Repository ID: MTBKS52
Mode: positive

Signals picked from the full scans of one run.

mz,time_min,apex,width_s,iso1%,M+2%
671.833,0.72,1.5e2,4,-,-
214.915,0.72,1.4e2,4,-,-
643.871,0.72,1.4e2,2,-,-
254.943,0.72,1.3e2,3,-,-
672.832,0.72,1.2e2,3,-,-
673.822,0.72,9.0e1,4,-,-
410.922,0.72,9.0e1,4,-,-
524.899,0.72,8.8e1,3,-,-
527.889,0.72,7.1e1,3,-,-
255.940,0.73,1.1e2,3,-,-
201.975,0.73,1.1e2,3,-,-
129.036,0.73,8.9e1,4,-,-
488.787,0.76,3.0e2,2,-,-
878.571,0.78,1.9e2,3,27,92
546.725,0.78,1.6e2,3,-,-
526.752,0.78,1.5e2,3,-,-
542.725,0.79,1.4e3,3,-,-
718.607,0.79,3.0e2,2,-,-
710.648,0.79,2.2e2,3,-,-
968.497,0.79,2.1e2,2,-,-
1220.373,0.79,1.3e2,2,-,-
1216.409,0.79,1.2e2,2,-,-
442.790,0.79,1.0e2,4,-,-
274.873,0.79,1.0e2,3,-,-
1472.270,0.79,7.6e1,2,-,-
290.843,0.79,3.2e3,3,-,-
206.878,0.79,1.8e3,3,-,-
458.765,0.79,1.1e3,3,-,-
122.922,0.79,1.0e3,3,-,-
292.846,0.79,1.0e3,3,-,-
544.725,0.79,7.7e2,3,-,-
208.885,0.79,5.7e2,3,-,-
716.611,0.79,4.3e2,2,-,-
380.765,0.79,3.5e2,2,-,-
626.691,0.79,2.7e2,4,-,-
548.690,0.79,2.4e2,2,-,-
794.607,0.79,2.3e2,2,-,-
124.924,0.79,2.3e2,3,-,-
374.809,0.79,2.3e2,3,-,-
464.726,0.79,2.2e2,2,-,-
796.610,0.79,1.7e2,3,-,-
712.649,0.79,1.7e2,3,-,-
291.852,0.79,1.4e2,2,-,-
543.736,0.79,1.2e2,3,-,-
207.893,0.79,8.4e1,2,-,-
1094.430,0.79,7.6e1,2,-,-
1122.438,0.80,6.9e1,3,-,-
222.990,0.82,3.7e2,2,-,-
175.120,0.82,3.1e2,2,-,-
112.898,0.82,3.1e2,2,-,-
185.033,0.83,5.4e2,2,-,-
171.017,0.83,2.8e2,2,-,-
204.872,0.83,8.7e1,2,-,-
105.110,0.83,6.9e1,3,-,-
134.047,0.84,7.2e1,3,-,-
174.893,0.85,1.5e2,5,-,-
186.022,0.85,1.1e2,4,-,-
310.821,0.85,9.7e1,4,-,-
305.134,0.85,9.1e1,2,-,-
130.047,0.85,4.8e2,5,-,-
104.071,0.86,1.9e2,3,-,-
102.055,0.86,1.4e2,4,-,-
147.076,0.87,3.6e2,4,-,-
310.816,0.87,7.4e1,3,-,-
215.018,0.87,6.2e1,3,-,-
219.027,0.89,1.2e2,4,-,-
455.110,0.90,1.1e3,2,18,-
197.008,0.90,1.0e2,2,-,-
138.054,0.90,1.8e2,2,-,-
263.015,0.91,4.9e2,8,-,-
161.093,0.92,1.4e2,5,-,-
490.175,0.93,3.1e2,5,-,-
489.189,0.93,1.8e2,6,-,-
543.126,0.94,1.1e3,3,23,-
343.122,0.94,3.6e2,3,-,-
335.063,0.94,3.2e2,3,-,-
127.038,0.94,3.2e2,3,-,-
685.233,0.94,1.4e2,2,-,-
523.187,0.94,1.3e2,3,-,-
163.062,0.94,1.3e2,3,-,-
487.158,0.94,1.1e2,2,-,-
652.228,0.94,6.3e1,4,-,-
1209.352,0.94,6.0e1,2,-,-
325.111,0.95,6.4e2,3,-,-
383.081,0.95,5.6e2,5,22,-
276.118,0.95,5.4e2,4,-,-
145.050,0.95,2.3e2,3,-,-
277.110,0.95,2.1e2,2,15,-
136.063,0.95,6.6e1,2,-,-
364.068,0.95,6.2e1,2,-,-
1032.290,0.95,6.0e1,3,-,-
383.078,0.96,6.5e2,8,18,-
365.104,0.96,1.8e2,7,-,-
1065.307,0.96,1.6e2,4,45,28
1407.421,0.96,1.2e2,4,63,31
476.162,0.96,1.1e2,7,-,-
349.069,0.96,9.8e1,4,-,-
696.218,0.96,8.0e1,3,37,-
1750.534,0.96,7.4e1,3,-,-
541.131,0.96,7.3e1,4,57,-
484.114,0.96,6.7e1,3,-,-
448.169,0.96,5.9e1,5,-,-
381.062,0.96,3.2e3,8,-,-
382.079,0.96,7.9e2,8,-,-
723.190,0.96,4.8e2,4,30,-
503.206,0.96,1.4e2,4,-,-
739.150,0.96,8.4e1,3,-,-
475.177,0.96,7.6e1,4,-,-
576.098,0.96,6.9e1,8,-,-
673.172,0.96,6.1e1,3,-,-
797.125,0.97,1.0e2,4,-,-
134.046,0.97,6.5e1,6,-,-
460.200,0.99,1.6e2,5,-,-
118.087,0.99,1.4e2,4,-,-
517.001,1.00,1.1e2,4,-,-
859.121,1.00,1.0e2,3,-,-
185.007,1.01,1.1e2,5,-,-
277.029,1.01,9.0e1,4,-,-
837.127,1.03,6.0e1,7,-,-
276.119,1.21,9.6e1,6,-,-
242.994,1.22,6.7e1,7,-,-
382.081,1.23,6.2e1,3,-,-
118.086,1.31,1.6e2,3,-,-
348.066,1.32,1.0e3,3,-,-
161.091,1.33,1.2e2,3,-,-
277.032,1.33,1.1e2,3,-,-
364.065,1.33,6.3e1,3,-,-
185.006,1.35,3.2e2,7,10,-
133.032,1.42,1.3e2,5,-,-
150.059,1.44,1.9e2,6,-,-
242.988,1.50,1.5e2,8,12,-
169.013,1.51,1.8e2,7,11,-
113.024,1.52,6.4e1,6,-,-
393.986,1.55,1.1e2,6,-,-
438.980,1.55,9.4e1,4,-,-
437.987,1.56,1.4e2,4,-,-
129.019,1.56,1.2e2,7,-,-
139.004,1.56,1.2e2,7,-,-
155.034,1.58,6.8e1,7,-,-
673.178,1.70,6.7e1,5,-,-
337.088,1.71,2.7e2,9,32,-
338.088,1.72,6.0e1,7,-,-
141.960,1.77,6.0e1,20,-,-
514.128,1.80,1.2e2,3,20,-
322.082,1.81,5.3e2,3,30,-
643.164,1.81,3.4e2,2,30,17
330.063,1.81,1.6e2,3,-,-
130.050,1.81,1.4e2,5,-,-
385.088,1.81,6.2e1,5,-,-
332.134,1.83,1.5e2,4,-,-
113.034,1.84,1.5e2,3,-,-
182.077,1.89,5.9e2,3,-,-
165.052,1.89,4.1e2,4,14,-
136.075,1.89,2.1e2,4,-,-
613.158,1.89,1.6e2,3,31,-
183.085,1.89,9.1e1,4,-,-
147.045,1.89,9.1e1,3,-,-
307.080,1.89,2.0e2,4,26,-
346.057,1.89,1.3e2,3,-,-
101.023,1.89,1.2e2,4,-,-
123.045,1.89,8.5e1,3,-,-
450.197,1.89,7.2e1,3,-,-
269.161,1.89,6.5e1,4,-,-
289.970,1.90,6.8e1,3,-,-
132.100,1.97,3.5e2,3,-,-
348.070,1.97,2.4e2,2,-,-
136.060,1.99,3.7e2,3,-,-
269.108,2.00,3.8e2,4,-,-
132.098,2.05,5.1e2,3,-,-
152.056,2.05,3.8e2,3,-,-
284.100,2.05,2.4e2,2,-,-
133.108,2.05,6.7e1,3,-,-
158.962,2.09,6.1e1,11,-,-
261.147,2.11,6.0e1,3,-,-
171.029,2.13,9.4e1,2,-,-
334.163,2.14,1.2e2,3,-,-
568.134,2.22,6.3e1,3,-,-
305.121,2.43,6.0e1,3,-,-
120.076,2.56,5.8e2,3,-,-
167.090,2.56,1.2e2,3,-,-
121.084,2.56,8.0e1,3,-,-
384.112,2.66,2.2e2,2,19,-
371.005,2.66,6.4e1,2,-,-
369.998,2.67,9.9e1,3,-,-
155.035,2.67,8.2e1,3,-,-
220.117,2.71,2.9e2,3,-,-
441.149,2.71,1.7e2,2,-,-
219.133,2.74,1.4e2,3,-,-
219.049,2.86,1.1e2,5,-,-
203.140,2.86,1.1e2,4,-,-
233.151,2.86,6.6e1,3,-,-
342.211,2.95,6.3e1,5,-,-
158.962,3.09,8.4e1,67,-,-
235.145,3.11,1.2e2,4,-,-
229.156,3.13,6.4e1,9,-,-
205.095,3.21,4.2e2,3,16,-
189.074,3.21,1.6e2,4,-,-
158.960,3.26,7.7e1,2,-,-
177.055,3.28,6.7e1,3,-,-
231.171,3.36,1.8e2,3,-,-
177.055,3.38,3.6e2,4,16,-
386.085,3.39,6.2e1,2,-,-
113.965,3.46,5.9e1,74,-,-
158.963,3.51,8.5e1,34,-,-
177.054,3.57,1.6e2,6,-,-
584.147,3.61,6.4e1,3,-,-
581.140,3.62,3.4e3,3,29,-
580.134,3.62,8.3e1,3,-,-
563.125,3.62,6.5e1,3,-,-
611.155,3.70,2.2e2,3,-,-
581.144,3.73,9.4e2,3,27,-
265.152,3.80,6.1e1,2,-,-
1161.276,3.81,1.7e2,6,55,-
1215.205,3.81,1.1e2,5,58,34
581.123,3.81,6.4e3,5,-,-
582.147,3.81,2.6e3,6,24,5
580.137,3.81,2.3e2,7,-,-
613.133,3.81,1.7e2,3,31,-
563.137,3.81,1.7e2,4,33,-
579.127,3.81,1.2e2,7,-,-
1741.417,3.81,9.7e1,5,97,-
1214.196,3.81,8.5e1,5,-,-
607.598,3.81,6.9e1,6,-,-
634.059,3.81,6.4e1,7,-,-
680.059,3.83,6.5e1,6,-,-
613.139,3.85,1.7e2,5,-,-
608.103,3.86,9.2e1,6,-,-
245.188,3.87,1.3e2,2,-,-
563.132,3.87,9.6e1,3,-,-
565.145,3.90,3.7e3,3,32,8
547.140,3.90,1.2e2,3,-,-
233.082,3.92,8.4e1,3,-,-
209.153,3.92,9.6e1,3,-,-
612.158,3.94,1.8e3,3,25,7
610.147,3.94,1.4e2,3,-,-
664.065,3.94,1.2e2,4,-,-
665.076,3.94,1.1e2,4,-,-
609.142,3.94,6.4e1,3,-,-
643.143,3.95,9.4e1,4,-,-
757.210,3.98,9.9e1,3,-,-
158.962,3.98,8.3e1,22,-,-
565.145,4.00,1.3e3,3,31,8
595.162,4.01,2.5e2,3,28,-
610.126,4.05,7.6e1,3,-,-
245.185,4.07,9.7e1,3,-,-
565.119,4.08,6.3e3,3,-,-
566.151,4.08,3.2e3,5,23,5
547.138,4.08,3.2e2,4,-,-
1129.291,4.08,1.6e2,3,-,-
1183.205,4.08,1.2e2,4,51,-
587.131,4.08,8.0e1,5,-,-
618.057,4.08,7.2e1,6,-,-
592.113,4.08,7.0e1,3,54,-
664.070,4.09,8.3e1,4,-,-
665.072,4.09,6.1e1,6,-,-
339.071,4.10,1.8e2,4,16,-
665.079,4.10,7.0e1,5,-,-
611.154,4.12,6.8e1,5,-,-
450.108,4.14,9.5e2,3,22,5
431.094,4.14,1.4e2,4,-,-
448.095,4.14,1.8e2,4,-,-
492.109,4.15,1.4e2,4,22,-
492.116,4.16,8.2e1,6,37,-
565.144,4.18,3.7e3,5,-,-
547.138,4.18,1.3e2,3,-,-
318.181,4.18,1.2e2,3,-,-
625.168,4.18,8.3e1,4,-,-
551.129,4.19,2.5e3,3,31,-
625.182,4.19,6.9e1,4,-,-
535.139,4.21,1.7e2,3,28,-
463.111,4.25,2.4e3,2,-,-
464.121,4.25,6.5e2,2,-,-
445.112,4.25,2.6e2,4,19,-
462.112,4.25,1.2e2,3,-,-
236.181,4.27,3.6e2,4,-,-
433.110,4.30,5.0e2,3,26,-
1244.246,4.30,7.6e1,3,-,-
596.164,4.30,3.8e3,3,24,5
648.073,4.30,2.0e2,4,-,-
649.076,4.30,1.9e2,4,32,-
1242.225,4.30,1.8e2,4,85,-
480.219,4.35,2.2e2,3,-,-
579.168,4.36,1.9e2,2,-,-
535.145,4.36,9.6e1,3,-,-
327.154,4.39,9.1e1,3,-,-
757.187,4.41,5.6e2,3,38,-
626.174,4.43,2.6e3,3,24,6
787.201,4.43,8.0e2,3,41,12
678.085,4.43,1.7e2,4,-,-
463.119,4.43,1.7e2,4,22,-
679.091,4.43,1.3e2,3,-,-
482.229,4.43,1.0e2,4,27,-
535.128,4.46,4.6e3,2,-,-
536.140,4.46,1.5e3,3,21,-
537.144,4.46,4.1e2,4,-,-
517.128,4.46,9.0e1,3,-,-
634.061,4.46,6.4e1,3,-,-
480.219,4.47,1.3e2,3,-,-
581.149,4.49,1.3e2,3,-,-
579.159,4.50,6.4e1,3,-,-
332.199,4.53,1.7e2,4,-,-
565.148,4.54,1.1e3,3,29,-
579.171,4.54,1.1e2,3,-,-
567.166,4.54,8.3e1,3,-,-
626.182,4.55,6.2e1,4,-,-
433.105,4.57,1.4e3,3,-,-
434.115,4.57,3.4e2,3,21,-
610.180,4.58,6.7e1,3,-,-
654.139,4.59,6.8e1,3,-,-
618.254,4.59,6.2e1,3,-,-
311.125,4.66,1.1e2,3,-,-
535.146,4.66,6.6e1,2,-,-
503.188,4.67,3.4e2,4,-,-
341.138,4.67,8.9e1,4,-,-
323.126,4.67,7.3e1,3,-,-
593.141,4.68,6.5e1,4,-,-
947.166,4.70,7.6e1,3,-,-
447.112,4.71,3.2e3,3,-,-
448.127,4.71,1.1e3,4,-,-
429.112,4.71,5.9e2,4,-,-
430.122,4.71,1.5e2,2,-,-
915.235,4.71,9.2e1,3,-,-
463.115,4.73,1.6e3,3,28,6
669.158,4.76,5.4e2,4,29,-
801.213,4.85,1.5e3,3,39,13
477.119,4.86,3.9e3,2,-,-
479.143,4.86,3.4e2,4,-,-
975.244,4.86,1.6e2,4,-,-
1006.176,4.86,7.5e1,3,-,-
478.132,4.87,1.3e3,3,27,-
459.125,4.87,4.7e2,3,28,-
741.193,4.88,1.2e3,3,38,10
493.128,4.88,8.6e2,4,25,7
771.205,4.89,5.0e3,3,34,9
565.150,4.89,4.5e2,4,-,-
332.083,4.89,1.7e2,3,-,-
825.135,4.90,7.0e1,4,-,-
360.229,4.93,1.2e2,3,-,-
463.118,4.93,8.5e1,4,23,-
515.149,4.96,1.0e2,3,-,-
182.189,4.98,6.5e1,3,-,-
595.162,5.01,3.3e2,3,27,-
360.225,5.05,8.0e1,3,-,-
509.127,5.10,9.4e1,3,29,-
577.150,5.11,3.3e2,3,33,-
653.165,5.11,8.2e1,4,-,-
442.228,5.11,7.2e1,4,-,-
307.103,5.12,9.0e1,3,-,-
742.205,5.13,8.4e1,3,-,-
741.193,5.14,1.8e2,3,-,-
771.206,5.17,1.8e2,4,41,18
639.187,5.19,1.4e2,3,-,-
875.220,5.26,7.9e1,3,-,-
1038.170,5.30,1.1e2,2,-,-
331.079,5.30,9.9e1,5,-,-
493.117,5.31,3.9e3,3,-,-
494.128,5.31,1.3e3,4,-,-
985.253,5.31,8.7e2,3,50,18
495.138,5.31,3.2e2,4,18,-
588.075,5.31,7.2e1,4,-,-
463.119,5.34,8.8e2,4,25,-
113.965,5.44,6.4e1,85,-,-
711.181,5.50,8.0e1,4,-,-
741.197,5.50,3.5e2,3,37,-
493.128,5.53,2.8e2,4,25,-
515.150,5.54,1.3e2,3,-,-
754.252,5.54,6.9e1,4,-,-
719.215,5.55,4.8e2,3,37,9
689.202,5.55,4.4e2,3,40,14
659.191,5.65,1.2e2,3,29,-
158.962,5.71,1.3e2,80,-,-
689.201,5.72,5.8e2,4,32,-
579.127,5.74,1.3e3,4,30,8
549.119,5.78,2.2e2,3,23,-
745.193,5.83,9.6e1,4,-,-
775.201,5.90,2.9e2,4,-,-
329.983,5.92,1.3e2,2,-,-
237.956,5.92,8.9e1,6,-,-
139.039,5.93,9.2e1,5,-,-
237.958,5.93,8.2e1,5,-,-
745.186,6.00,1.3e2,3,-,-
746.202,6.00,6.5e1,3,-,-
775.198,6.07,4.0e2,4,38,12
130.967,6.19,6.4e1,21,-,-
113.964,6.21,6.6e1,16,-,-
481.312,6.33,8.7e1,4,-,-
113.964,6.69,7.1e1,50,-,-
128.952,6.95,6.7e1,45,-,-
130.967,6.98,6.9e1,21,-,-
158.962,7.03,1.3e2,73,10,-
158.962,7.07,1.3e2,13,-,-
331.078,7.09,4.9e2,4,-,-
332.086,7.09,1.0e2,4,-,-
527.149,7.13,1.3e2,5,40,-
527.156,7.14,1.3e2,7,39,-
364.135,7.15,1.8e2,4,-,-
195.138,7.15,1.7e2,5,-,-
385.148,7.15,7.0e1,3,-,-
275.197,7.16,5.3e2,6,-,-
713.369,7.16,1.1e2,4,33,-
